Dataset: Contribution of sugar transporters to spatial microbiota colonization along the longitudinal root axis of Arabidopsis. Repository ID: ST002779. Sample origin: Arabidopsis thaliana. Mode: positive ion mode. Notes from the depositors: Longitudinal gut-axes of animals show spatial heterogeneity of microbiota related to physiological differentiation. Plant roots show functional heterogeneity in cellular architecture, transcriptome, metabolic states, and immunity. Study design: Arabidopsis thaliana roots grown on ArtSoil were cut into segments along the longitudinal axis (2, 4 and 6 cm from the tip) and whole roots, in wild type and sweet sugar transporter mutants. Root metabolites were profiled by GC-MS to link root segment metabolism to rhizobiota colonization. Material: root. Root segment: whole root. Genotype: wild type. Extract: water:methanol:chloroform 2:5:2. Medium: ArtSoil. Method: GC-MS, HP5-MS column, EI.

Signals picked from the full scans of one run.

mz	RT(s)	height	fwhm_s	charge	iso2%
242.090	868	1.5e4	2	-	-
288.139	868	1.4e4	2	-	-
257.105	868	1.4e4	2	-	-
374.165	868	1.4e4	2	-	-
203.092	868	1.4e4	2	-	-
329.143	868	1.3e4	2	-	-
200.069	868	1.3e4	2	-	-
102.042	868	1.2e4	2	-	-
115.066	868	1.2e4	1	-	-
71.991	868	1.1e4	2	-	-
86.042	868	1.0e4	2	-	-
175.066	868	1.0e4	1	-	-
285.099	868	9.1e3	2	-	-
314.121	868	9.0e3	1	-	-
302.152	868	9.0e3	2	-	-
150.054	868	8.9e3	2	-	-
230.112	868	8.9e3	2	-	-
61.012	868	7.6e3	2	1	9
199.073	868	7.4e3	2	-	-
272.107	868	7.1e3	2	-	-
289.140	868	6.7e3	1	-	-
84.028	868	6.7e3	2	-	-
228.070	868	6.5e3	2	-	-
134.046	868	6.4e3	2	-	-
69.975	868	6.1e3	2	-	-
340.123	868	5.8e3	2	-	-
213.082	868	5.7e3	2	-	-
214.087	868	5.4e3	2	-	-
341.127	868	4.6e3	1	-	-
141.052	868	4.3e3	2	-	-
144.055	868	4.1e3	2	-	-
207.036	868	4.0e3	4	-	-
286.114	868	3.8e3	2	-	-
232.104	868	3.6e3	2	-	-
231.103	868	1.1e4	2	-	-
86.006	868	5.8e3	2	-	-
91.056	868	4.6e3	3	-	-
70.022	868	4.4e3	2	-	-
216.094	869	6.5e3	2	-	-
303.134	869	6.0e3	2	-	-
103.058	869	3.3e4	3	1	-
277.148	869	1.2e4	2	1	15
364.182	869	1.2e4	2	-	-
503.222	871	2.1e4	2	1	28
403.199	871	2.0e4	2	1	20
160.080	872	4.8e3	2	-	-
482.186	873	1.4e4	1	1	28
303.122	873	4.7e3	2	-	-
129.073	873	3.9e4	2	-	-
236.074	873	1.7e4	1	1	15
229.109	873	1.6e4	2	-	-
230.114	873	8.2e3	2	-	-
146.023	873	7.8e3	1	-	-
289.079	873	5.9e3	1	-	-
331.155	873	5.6e3	3	-	-
201.112	873	4.4e3	2	-	-
207.042	873	4.3e3	2	-	-
231.093	873	1.1e4	1	-	-
332.180	873	5.8e3	1	-	-
435.191	873	5.1e3	2	1	26
345.140	873	5.0e3	2	1	-
317.144	873	4.8e3	2	-	-
206.101	874	2.1e4	3	-	-
203.093	874	7.7e3	2	-	-
243.119	874	6.0e3	1	-	-
169.069	874	5.2e3	3	-	-
291.132	874	5.2e3	3	-	-
207.098	874	4.6e3	3	-	-
217.239	874	3.8e3	2	-	-
379.214	874	1.6e4	1	1	13
129.037	874	7.9e3	1	-	-
295.121	874	3.6e4	2	1	9
178.082	874	7.5e3	2	-	-
369.147	874	4.6e3	2	1	-
368.166	874	3.9e3	2	-	-
377.166	875	4.1e3	2	1	-
397.135	875	3.8e3	2	1	-
290.156	875	3.6e3	2	-	-
318.152	877	1.7e4	2	-	-
432.201	877	6.1e3	3	-	-
265.113	877	5.0e3	3	1	16
433.205	877	4.0e3	2	-	-
133.049	877	3.7e4	2	-	-
115.041	877	4.5e3	2	-	-
191.092	877	3.2e4	2	1	-
233.125	877	1.5e4	2	-	-
244.120	877	1.0e4	2	-	-
114.038	877	9.8e3	2	-	-
207.036	877	7.7e3	3	-	-
151.042	877	6.8e3	2	-	-
210.096	877	6.8e3	2	1	-
234.111	877	6.5e3	2	-	-
215.089	877	5.5e3	1	-	-
186.093	877	5.4e3	2	-	-
145.061	877	5.3e3	2	-	-
142.067	877	5.1e3	2	-	-
256.119	877	4.5e3	2	-	-
82.030	877	4.3e3	2	-	-
345.154	877	4.3e3	2	-	-
247.116	877	4.1e3	2	-	-
